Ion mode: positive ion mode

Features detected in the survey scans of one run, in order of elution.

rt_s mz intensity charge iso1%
5 142.958 1.3e1 - -
6 112.960 1.1e1 - -
9 143.957 2.3e1 - -
10 135.942 1.1e1 - -
11 128.952 4.8e1 - -
12 241.884 9.7e0 - -
13 130.965 4.2e1 - -
16 159.965 1.1e1 - -
17 145.930 2.4e1 - -
17 142.955 1.1e1 - -
18 117.935 2.1e1 - -
21 142.963 1.4e1 - -
21 159.972 9.1e0 - -
22 135.940 1.3e1 - -
22 112.952 1.1e1 - -
23 128.950 4.2e1 - -
23 118.941 1.3e1 - -
24 112.956 1.6e1 - -
25 143.957 2.3e1 - -
25 149.050 9.1e0 - -
27 158.001 1.1e1 - -
27 117.933 2.3e1 - -
29 142.963 1.2e1 - -
30 128.951 4.2e1 - -
31 117.938 1.8e1 - -
31 112.947 8.6e0 - -
33 135.942 1.5e1 - -
33 107.951 8.1e0 - -
35 114.967 1.2e1 - -
37 145.931 2.6e1 - -
39 117.933 2.2e1 - -
41 146.168 3.9e1 - -
41 129.140 1.3e1 - -
42 296.940 6.6e1 - -
42 215.910 4.4e1 - -
42 452.895 3.9e1 - -
42 529.867 3.3e1 - -
42 105.005 2.6e1 - -
42 110.679 2.5e1 - -
43 527.881 6.2e1 - -
43 411.915 6.2e1 - -
43 498.905 5.1e1 - -
43 496.893 4.5e1 - -
43 298.936 4.1e1 - -
43 100.023 4.0e1 - -
43 497.902 3.8e1 - -
43 557.852 3.3e1 - -
43 754.853 3.1e1 - -
43 110.314 2.5e1 - -
43 110.770 1.4e1 - -
43 1013.755 9.1e0 - -
43 231.921 6.7e1 - -
43 556.850 4.1e1 - -
43 441.867 3.9e1 - -
43 701.781 3.2e1 - -
43 702.783 2.8e1 - -
43 483.849 2.6e1 - -
43 110.262 1.4e1 - -
43 868.836 1.3e1 - -
44 149.952 3.4e1 - -
44 132.997 3.0e1 - -
44 105.965 1.2e1 - -
46 494.804 6.1e1 - -
47 530.740 6.3e1 - -
47 1366.365 5.5e1 - -
47 782.632 5.4e1 - -
47 1193.431 4.0e1 - -
48 360.829 6.8e1 - -
48 938.524 6.5e1 - -
48 1050.493 6.2e1 - -
48 1018.540 5.3e1 - -
50 176.891 4.0e1 - -
50 116.033 3.3e1 - -
51 120.065 5.2e1 - -
51 131.052 4.4e1 - -
51 186.014 6.4e1 - -
52 203.052 5.6e1 - -
52 118.084 4.9e1 - -
52 252.972 4.2e1 - -
53 130.966 1.0e1 - -
53 277.025 2.2e1 - -
55 120.068 2.1e1 - -
55 351.067 4.6e1 - -
56 265.013 5.0e1 - -
56 503.204 5.2e1 - -
56 115.036 3.6e1 - -
56 542.114 1.8e1 - -
57 161.087 5.6e1 - -
57 133.057 4.8e1 - -
57 109.027 4.5e1 - -
57 712.690 4.4e1 - -
57 414.036 3.7e1 - -
57 204.082 2.9e1 - -
57 177.059 1.8e1 - -
57 631.131 3.8e1 - -
57 306.126 3.4e1 - -
57 152.055 3.2e1 - -
57 775.125 2.6e1 - -
58 837.115 6.0e1 - -
58 337.082 5.1e1 - -
58 836.117 4.9e1 - -
58 805.164 3.7e1 - -
58 1543.343 3.3e1 - -
58 777.128 3.3e1 - -
58 275.991 5.6e1 - -
58 673.173 5.3e1 - -
58 797.120 3.5e1 - -
58 184.069 1.9e1 - -
59 129.010 9.9e0 - -
60 501.025 3.3e1 - -
61 460.202 4.6e1 - -
61 495.012 3.8e1 1 18
61 205.949 1.7e1 - -
62 247.043 6.6e1 - -
62 130.045 3.7e1 - -
62 306.002 1.7e1 - -
62 494.014 2.0e1 - -
62 123.053 9.2e0 - -
62 215.029 8.2e0 - -
64 144.984 9.4e0 - -
65 277.972 4.8e1 - -
65 116.070 9.1e0 - -
65 277.031 4.5e1 - -
65 141.957 2.2e1 - -
65 130.972 8.1e0 - -
66 277.963 5.7e1 - -
66 157.012 3.2e1 - -
66 229.967 1.6e1 - -
67 115.039 1.7e1 - -
67 130.088 9.1e0 - -
67 286.912 1.6e1 - -
67 531.067 1.3e1 - -
67 258.116 1.2e1 - -
68 147.076 2.4e1 - -
68 138.051 1.8e1 - -
69 365.108 4.0e1 - -
69 143.030 1.0e1 - -
69 460.202 1.1e1 - -
70 362.986 3.7e1 - -
70 276.118 3.4e1 - -
71 143.958 1.2e1 - -
71 128.949 1.7e1 - -
71 189.044 1.7e1 - -
72 113.961 2.1e1 - -
72 129.016 1.0e1 - -
72 202.948 9.1e0 - -
73 113.965 2.5e1 - -
73 396.025 2.0e1 - -
74 133.061 1.3e1 - -
74 247.039 3.1e1 - -
74 277.101 2.7e1 - -
75 143.030 9.1e0 - -
75 157.014 2.1e1 - -
75 322.083 9.2e0 - -
76 193.927 1.4e1 - -
77 460.201 1.8e1 - -
78 157.010 2.2e1 - -
78 101.020 1.8e1 - -
79 146.090 5.8e1 - -
79 141.957 5.2e1 - -
79 136.058 4.7e1 - -
79 152.055 2.7e1 - -
79 130.964 2.6e1 - -
79 189.041 2.0e1 - -
79 115.036 1.7e1 - -
80 161.091 4.8e1 - -
80 124.035 2.5e1 - -
80 148.056 1.8e1 - -
80 114.971 1.1e1 - -
80 381.073 5.1e1 - -
80 130.049 1.8e1 - -
81 128.950 3.3e1 - -
82 227.012 2.2e1 - -
83 104.105 2.3e1 - -
83 259.966 1.1e1 - -
84 242.985 6.5e1 - -
85 222.057 1.6e1 - -
86 104.054 3.4e1 - -
87 261.055 1.6e1 - -
87 348.064 4.1e1 - -
88 428.034 1.0e1 - -
89 123.003 2.5e1 - -
89 450.973 6.6e1 - -
89 247.123 4.2e1 - -
89 445.962 1.7e1 - -
89 127.031 1.0e1 - -
90 130.047 5.0e1 - -
90 148.059 2.8e1 - -
90 143.953 9.8e0 - -
90 215.012 5.8e1 - -
90 147.026 4.1e1 - -
91 111.006 6.0e1 - -
91 673.179 5.7e1 - -
91 175.022 3.9e1 - -
91 643.167 2.8e1 - -
91 201.953 2.7e1 - -
91 428.034 1.0e1 - -
91 385.073 9.1e0 - -
91 229.149 4.7e1 - -
92 229.154 6.2e1 - -
